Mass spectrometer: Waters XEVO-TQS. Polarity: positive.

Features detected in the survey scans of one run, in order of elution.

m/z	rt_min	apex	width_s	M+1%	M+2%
142.046	0.63	1.5e6	16	-	-
159.585	0.63	1.2e6	12	-	-
159.841	0.66	2.0e6	10	-	-
158.561	0.66	1.8e6	27	-	-
235.050	0.66	1.7e6	20	-	-
194.277	0.66	1.7e6	14	-	-
101.465	0.66	1.7e6	12	-	-
115.995	0.66	1.6e6	18	-	-
159.329	0.66	1.6e6	33	-	-
112.987	0.70	2.6e6	18	-	-
159.137	0.70	2.2e6	33	-	-
182.244	0.70	2.1e6	24	-	-
127.068	0.70	2.0e6	24	-	-
218.728	0.70	1.9e6	22	-	-
69.205	0.73	2.1e6	43	-	-
161.441	0.73	2.1e6	51	-	-
129.181	0.73	1.7e6	14	-	-
160.033	0.76	2.7e6	33	-	-
130.397	0.76	1.8e6	24	-	-
85.719	0.76	1.7e6	16	-	-
219.176	0.76	1.7e6	41	-	-
113.179	0.76	1.7e6	18	-	-
131.933	0.76	1.6e6	24	-	-
159.009	0.80	2.4e6	37	-	-
146.847	0.80	1.9e6	43	-	-
174.947	0.80	1.3e6	18	-	-
199.014	0.83	3.0e6	57	-	-
69.077	0.83	2.4e6	37	-	-
141.918	0.83	1.9e6	27	-	-
140.766	0.83	1.7e6	16	-	-
222.377	0.83	1.5e6	20	-	-
127.004	0.83	1.5e6	16	-	-
112.923	0.87	3.0e6	12	-	-
178.723	0.87	2.3e6	18	-	-
134.237	0.87	2.3e6	27	-	-
162.081	0.87	2.2e6	22	-	-
218.920	0.87	1.9e6	20	-	-
193.637	0.87	1.9e6	22	-	-
194.021	0.87	1.7e6	24	-	-
224.937	0.87	1.6e6	18	-	-
